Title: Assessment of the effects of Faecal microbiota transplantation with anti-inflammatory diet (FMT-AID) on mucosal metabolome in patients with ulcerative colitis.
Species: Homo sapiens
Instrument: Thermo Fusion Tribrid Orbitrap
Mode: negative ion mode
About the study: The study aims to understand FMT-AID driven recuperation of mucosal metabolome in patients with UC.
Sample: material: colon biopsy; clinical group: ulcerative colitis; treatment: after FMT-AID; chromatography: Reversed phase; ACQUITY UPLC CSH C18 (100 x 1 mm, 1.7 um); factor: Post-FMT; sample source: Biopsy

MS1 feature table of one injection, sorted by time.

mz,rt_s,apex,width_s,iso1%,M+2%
514.2997,455,5.5e4,7,24,-
247.1188,455,4.6e4,9,-,-
209.0456,455,3.9e4,9,-,-
180.0666,455,2.6e4,12,-,-
627.7693,455,2.2e4,7,-,-
785.4575,455,1.8e4,7,-,-
257.1032,455,1.0e4,14,-,-
228.9968,455,8.3e3,30,-,-
275.1138,455,7.8e3,7,-,-
112.9721,455,6.5e3,27,-,-
156.0301,455,6.3e3,16,-,-
359.1251,457,5.9e4,7,-,-
91.0132,457,3.2e4,11,-,-
231.0776,457,2.5e4,11,-,-
498.2572,457,1.4e4,9,-,-
90.9972,457,1.1e4,21,-,-
116.9307,457,8.9e3,55,-,-
147.0450,457,7.9e3,20,-,-
204.0666,459,4.8e4,7,-,-
616.3318,459,4.0e4,14,35,-
689.3158,459,2.9e4,9,52,-
349.9068,459,1.3e4,83,-,-
375.1200,459,1.2e4,7,-,-
271.9295,459,9.4e3,55,-,-
283.1189,461,7.6e4,16,-,-
206.0823,461,7.0e4,9,-,-
199.0976,461,4.2e4,14,-,-
674.3735,461,2.0e4,7,-,-
357.2145,461,1.2e4,20,-,-
297.1346,461,1.2e4,9,-,-
248.0777,461,8.8e3,179,-,-
200.9863,461,8.8e3,12,-,-
438.9791,461,7.7e3,34,-,-
226.9963,461,6.4e3,39,-,-
213.1133,461,6.1e3,14,-,-
145.0869,463,5.7e4,9,-,-
781.3474,463,4.4e4,7,-,-
90.9938,463,3.7e4,21,-,-
372.2142,463,1.0e4,11,-,-
89.0149,463,9.5e3,78,-,-
222.9503,463,9.4e3,57,-,-
251.0308,463,8.4e3,20,-,-
162.0488,463,8.0e3,75,-,-
145.9416,463,8.0e3,14,-,-
221.0103,463,6.0e3,14,-,-
232.9319,463,5.9e3,7,-,-
247.0824,464,8.6e4,11,11,-
570.7999,464,8.6e4,7,50,-
184.0979,464,5.5e4,14,-,-
157.0505,464,4.5e4,21,-,-
251.0538,464,4.2e4,7,-,-
179.0349,464,4.0e4,85,-,-
139.0763,464,3.3e4,9,-,-
276.1277,464,1.5e4,12,-,-
358.1986,464,1.4e4,16,-,-
130.0589,464,1.4e4,197,-,-
330.2036,464,8.2e3,16,-,-
193.0870,464,7.1e3,7,-,-
297.0981,464,6.5e3,9,-,-
338.1724,466,6.2e4,11,-,-
284.0791,466,4.6e4,9,-,-
391.1989,466,1.9e4,9,-,-
320.1353,466,1.8e4,11,-,-
230.1035,466,1.4e4,18,-,-
406.1985,466,1.2e4,7,-,-
220.0616,466,1.1e4,37,-,-
415.2200,466,1.1e4,9,-,-
275.0175,466,5.5e3,12,-,-
345.1192,468,5.3e4,9,-,-
189.0768,468,3.5e4,12,-,-
263.0515,468,3.0e4,7,-,-
299.1138,468,2.8e4,9,-,-
257.0345,468,2.8e4,7,-,-
111.0814,468,2.4e4,9,-,-
335.0905,468,1.8e4,7,-,-
362.1095,468,1.5e4,7,-,-
273.0073,468,1.4e4,7,-,-
365.1285,468,6.0e3,11,-,-
528.7107,470,8.6e4,14,45,-
138.0195,470,8.3e4,9,-,-
270.0960,470,6.1e4,9,-,-
735.3169,470,4.2e4,7,79,-
91.0130,470,2.9e4,9,-,-
501.2679,470,2.9e4,7,-,-
332.1002,470,2.3e4,11,-,-
241.1083,470,1.9e4,43,-,-
302.0339,470,1.9e4,7,-,-
427.2564,470,1.4e4,9,-,-
287.0861,470,1.1e4,7,-,-
285.0983,470,8.7e3,16,-,-
248.0726,470,7.0e3,14,-,-
229.1446,470,6.9e3,7,-,-
895.5267,471,6.6e4,7,52,-
387.2251,471,3.4e4,9,-,-
245.1032,471,1.6e4,18,-,-
374.2087,471,1.3e4,14,-,-
130.9288,471,1.1e4,147,-,-
113.0606,471,9.6e3,107,-,-
218.0823,473,3.2e4,14,-,-
340.1879,473,2.6e4,9,-,-
397.2458,473,2.2e4,9,-,-
217.1082,473,2.1e4,14,-,-
375.1199,473,2.1e4,7,-,-
264.0879,473,1.9e4,14,-,-
591.1963,473,1.2e4,9,-,-
441.2356,473,9.4e3,11,-,-
429.2357,473,8.0e3,7,-,-
461.2053,473,7.7e3,9,-,-
196.0615,473,7.0e3,28,-,-
115.0035,473,5.8e3,16,-,-
910.4903,475,3.4e4,7,-,-
157.0869,475,2.6e4,44,-,-
437.2770,475,2.0e4,7,-,-
135.0450,475,1.9e4,146,-,-
604.2629,475,1.7e4,7,-,-
100.9349,475,8.0e3,20,-,-
203.0924,475,7.6e3,9,-,-
690.8556,477,3.6e4,5,-,-
248.1141,477,2.4e4,7,-,-
348.1301,477,2.4e4,7,-,-
542.2834,477,1.4e4,7,-,-
313.1295,477,1.3e4,7,-,-
162.8933,477,6.3e3,11,-,-
502.2522,479,3.9e4,7,24,-
304.0804,479,3.1e4,9,-,-
347.1251,479,2.7e4,9,-,-
257.0967,479,2.1e4,18,-,-
615.7373,479,2.0e4,12,51,-
263.1138,479,1.7e4,12,-,-
454.2674,479,1.0e4,9,-,-
485.1531,479,9.8e3,9,-,-
261.0357,479,9.1e3,12,-,-
180.0158,479,8.8e3,114,-,-
109.0293,479,6.7e3,20,-,-
115.0762,479,6.4e3,11,-,-
172.0614,479,6.3e3,18,-,-
175.0975,480,5.5e4,11,-,-
515.2836,480,5.0e4,7,-,-
239.0537,480,3.6e4,12,-,-
270.9918,480,8.3e3,7,-,-
255.0188,480,8.2e3,9,-,-
226.0652,480,7.8e3,11,-,-
325.8622,480,6.8e3,14,-,-
267.0876,480,5.9e3,9,-,-
298.0698,480,5.9e3,9,-,-
387.1202,482,2.8e4,9,-,-
269.1033,482,2.7e4,11,-,-
820.4147,482,1.6e4,7,-,-
258.0984,482,1.3e4,11,-,-
177.0556,484,3.1e4,9,-,-
168.0302,484,2.6e4,20,-,-
691.2587,484,1.1e4,14,-,-
231.0276,484,8.9e3,21,-,-
375.1663,484,7.1e3,12,-,-
240.0807,484,6.6e3,36,-,-
217.1082,486,4.4e4,11,-,-
809.4421,486,2.6e4,7,-,-
385.1618,486,2.3e4,7,-,-
468.2465,486,1.7e4,9,-,-
167.0349,486,1.1e4,37,-,-
299.9244,486,9.9e3,165,-,-
190.0510,486,6.8e3,16,-,-
255.0876,487,1.7e4,11,-,-
267.5458,487,1.2e4,80,-,-
659.7863,489,9.5e4,7,56,-
487.2412,489,8.1e4,7,18,-
156.1029,489,5.6e4,14,-,-
387.1663,489,4.7e4,11,22,-
828.4002,489,1.9e4,9,-,-
396.0516,489,1.5e4,14,-,-
509.1967,489,1.3e4,7,-,-
377.1355,489,1.1e4,12,-,-
240.0751,489,7.1e3,16,-,-
90.9938,491,4.0e4,32,-,-
268.0804,491,1.6e4,16,-,-
498.2348,491,1.2e4,7,-,-
229.1083,491,1.2e4,46,-,-
184.0437,491,9.7e3,16,-,-
265.0719,491,9.3e3,18,-,-
279.0423,491,9.2e3,12,-,-
198.0408,491,6.0e3,9,-,-
130.9835,491,5.6e3,11,-,-
373.1407,493,5.1e4,9,-,-
649.7702,493,4.4e4,7,62,-
273.0883,493,2.0e4,16,-,-
163.0611,493,1.1e4,20,-,-
317.1144,495,5.0e4,18,18,-
185.0011,495,2.2e4,7,-,-
203.9950,495,7.4e3,18,-,-
190.0873,496,3.6e4,18,-,-
302.0647,496,1.8e4,16,-,-
403.2339,496,1.5e4,11,-,-
406.1357,496,1.4e4,192,-,-
273.1247,496,1.4e4,18,-,-
166.0145,496,1.3e4,16,-,-
183.0047,496,1.3e4,11,-,-
266.1036,496,1.0e4,16,-,-
156.0301,496,6.9e3,25,-,-
99.0450,496,6.4e3,9,-,-
193.0506,498,7.3e4,44,13,-
